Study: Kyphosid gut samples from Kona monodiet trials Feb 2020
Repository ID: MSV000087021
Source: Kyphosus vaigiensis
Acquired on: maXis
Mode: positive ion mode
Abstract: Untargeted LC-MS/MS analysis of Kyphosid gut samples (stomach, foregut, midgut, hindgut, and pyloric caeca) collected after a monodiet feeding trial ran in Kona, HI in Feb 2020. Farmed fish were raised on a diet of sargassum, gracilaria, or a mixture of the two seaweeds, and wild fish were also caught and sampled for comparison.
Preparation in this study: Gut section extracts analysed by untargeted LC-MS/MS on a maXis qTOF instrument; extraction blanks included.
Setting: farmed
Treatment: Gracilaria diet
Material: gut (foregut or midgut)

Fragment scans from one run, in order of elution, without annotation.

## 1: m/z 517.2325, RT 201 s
[455.2152,106], [341.1517,148], [340.1501,463], [313.1582,160], [312.1556,999], [228.1340,43], [227.1031,69], [211.1085,118], [184.1152,109], [183.1131,913],
[116.0694,47]

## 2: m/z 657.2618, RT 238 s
[588.2925,60], [587.2859,164], [466.2315,109], [465.2236,235], [464.2183,408], [344.1703,180], [343.1660,825], [301.1554,85], [299.1395,50], [287.1356,80],
[270.1090,57], [253.0825,137], [209.0588,134], [174.0959,109], [173.0921,999]

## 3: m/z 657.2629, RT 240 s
[588.2889,76], [587.2873,171], [466.2295,91], [465.2234,207], [464.2187,406], [452.2092,45], [450.2041,49], [347.1006,43], [345.1805,43], [344.1718,182],
[343.1663,628], [302.1596,47], [301.1562,55], [299.1411,56], [287.1344,98], [270.1123,55], [253.0832,74], [229.1539,74], [209.0609,72], [174.0946,77],
[173.0922,999]

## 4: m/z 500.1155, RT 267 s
[464.2235,57], [420.1548,143], [419.1417,265], [418.1429,999], [372.1424,81], [360.1402,48], [343.1679,91], [331.1118,45], [314.1421,48], [288.1182,50],
[282.1566,134], [158.0923,51], [129.1041,74], [102.0543,51], [86.0981,101]

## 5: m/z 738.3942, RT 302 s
[328.2220,52], [244.0886,44], [216.1410,110], [215.1391,999], [201.1218,81], [173.1280,112], [120.0801,50], [86.0960,66]

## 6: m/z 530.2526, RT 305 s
[530.2521,999], [397.3106,21]

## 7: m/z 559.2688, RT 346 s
[559.2688,999], [458.3266,17], [318.2974,27], [179.1067,16], [142.9385,254]

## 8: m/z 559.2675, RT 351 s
[559.2681,999], [557.2542,18], [520.3521,22], [339.2768,21], [182.0824,19], [164.9234,36], [160.9508,21], [144.9362,18], [142.9393,297]

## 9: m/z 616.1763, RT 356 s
[616.1773,999], [614.1823,60], [560.2740,27], [559.1666,28], [558.1684,171], [558.0135,26], [557.1666,320], [555.1657,23], [544.1498,18], [540.0070,34],
[455.9852,18], [439.3183,27], [393.9695,24], [383.3314,22], [317.1329,23], [142.9393,26]

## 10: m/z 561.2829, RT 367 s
[561.2829,999], [528.3115,8], [142.9384,172]

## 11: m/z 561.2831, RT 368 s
[561.2833,999], [559.2661,10], [526.2966,6], [160.9487,12], [144.9394,8], [142.9384,152]

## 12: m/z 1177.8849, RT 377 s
[375.2897,123], [358.2825,290], [357.2794,999]

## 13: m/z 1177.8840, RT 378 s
[375.2892,101], [358.2823,254], [357.2790,999]

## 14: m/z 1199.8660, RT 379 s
[807.5737,52], [434.2964,47], [433.2924,185], [416.2859,259], [415.2821,999]

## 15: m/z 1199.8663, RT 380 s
[808.5759,41], [807.5736,76], [434.2963,52], [433.2925,201], [417.2884,43], [416.2851,243], [415.2819,999]

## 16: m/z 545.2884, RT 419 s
[545.2885,876], [485.2617,71], [339.2920,41], [142.9381,999]

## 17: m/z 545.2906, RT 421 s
[545.2886,999], [216.9320,35], [184.0738,96], [144.9321,34], [142.9382,661]

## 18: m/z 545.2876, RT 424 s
[545.2899,999], [184.0740,31], [144.9363,38], [142.9385,517]

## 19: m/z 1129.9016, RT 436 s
[360.2981,246], [359.2949,999], [341.2836,133], [323.2744,44]

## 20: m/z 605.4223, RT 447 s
[605.4246,999], [602.2620,54], [200.9522,92]

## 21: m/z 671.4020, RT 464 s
[371.1668,119], [348.1979,234], [347.1957,999], [184.0723,149]

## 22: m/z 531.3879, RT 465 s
[531.3872,999], [531.3239,50]

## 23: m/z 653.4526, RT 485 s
[651.3759,101], [350.2157,269], [349.2110,999]

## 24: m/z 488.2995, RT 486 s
[488.2978,999], [433.2337,48], [432.2382,91], [350.2154,51], [349.2101,142], [184.8886,63]

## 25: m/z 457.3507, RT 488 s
[457.3495,999], [398.3213,51]

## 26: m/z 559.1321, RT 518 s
[559.1323,999], [380.3195,51], [184.8901,83]

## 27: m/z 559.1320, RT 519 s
[559.1329,999], [377.2010,69], [198.9735,52], [184.8887,115]

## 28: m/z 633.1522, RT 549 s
[633.1513,999], [347.1015,25], [184.8872,46], [145.0486,37]

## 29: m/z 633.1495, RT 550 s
[633.1500,999], [299.0616,27], [241.0664,32], [145.0493,48], [127.0377,32]

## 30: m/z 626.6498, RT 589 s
[625.0379,72], [624.0334,659], [623.0298,999], [622.0247,42], [542.0125,83], [541.0098,108], [539.9972,42], [478.9920,73], [477.9945,66], [476.9966,52],
[190.9028,271]

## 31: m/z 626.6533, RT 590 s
[625.0414,91], [624.0333,999], [623.0341,802], [622.0269,44], [560.0165,42], [559.0239,60], [542.0128,73], [541.0063,140], [540.0071,74], [478.9983,69],
[476.9966,41], [382.3307,59], [341.2457,65], [311.2949,136], [190.9007,180]

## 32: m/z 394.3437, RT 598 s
[394.3470,999], [323.2550,36], [322.2529,147], [134.0961,131], [121.1020,38]

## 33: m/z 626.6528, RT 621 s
[625.0400,133], [624.0357,896], [623.0324,999], [622.0254,55], [559.0211,63], [542.0108,150], [541.0088,146], [540.0085,59], [478.9924,47], [414.9784,43],
[393.9746,47], [191.9031,63], [190.9017,227]

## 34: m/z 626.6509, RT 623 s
[625.0355,130], [624.0312,846], [623.0329,999], [622.0322,65], [559.0224,53], [542.0083,43], [541.0111,185], [540.0076,73], [478.9906,75], [458.9837,56],
[289.9412,54], [288.9959,43], [208.9118,95], [190.9017,350]

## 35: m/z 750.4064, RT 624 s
[713.3806,53], [712.3860,193], [711.3817,614], [710.3834,518], [709.3809,999], [190.9019,60]

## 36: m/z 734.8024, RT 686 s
[691.5098,53], [430.9114,42], [362.9254,145], [294.9376,50], [227.9523,57], [226.9521,999], [158.9645,257], [90.9769,46]

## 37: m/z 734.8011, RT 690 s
[430.9124,47], [362.9270,109], [294.9408,44], [227.9565,52], [226.9517,999], [158.9639,379], [90.9766,61]

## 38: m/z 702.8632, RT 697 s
[430.9164,52], [362.9261,150], [226.9509,999], [200.9540,43], [158.9638,239], [90.9775,84]

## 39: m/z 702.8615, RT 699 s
[362.9258,122], [294.9378,47], [226.9509,999], [158.9636,272], [90.9775,65]

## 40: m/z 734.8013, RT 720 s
[673.5033,40], [430.9134,73], [362.9252,149], [294.9377,54], [227.9560,46], [226.9518,999], [158.9635,270], [90.9772,71]

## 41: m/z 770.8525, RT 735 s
[430.9122,129], [362.9267,182], [294.9381,79], [227.9534,54], [226.9517,999], [158.9645,211]

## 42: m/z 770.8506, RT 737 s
[430.9122,120], [362.9249,234], [294.9407,88], [226.9516,999], [158.9644,234], [90.9771,46]

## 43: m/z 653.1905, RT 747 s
[653.1883,963], [530.7811,44], [472.9035,150], [462.8832,41], [447.1617,51], [404.9140,201], [378.9134,101], [362.9237,78], [347.0962,361], [336.9257,530],
[329.0872,68], [310.9294,237], [242.9412,107], [226.9510,966], [200.9523,999], [174.9530,275], [158.9636,454], [90.9768,116]

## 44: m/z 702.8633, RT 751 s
[430.9128,75], [362.9257,169], [294.9391,48], [227.9553,44], [226.9511,999], [158.9640,232], [90.9765,71]
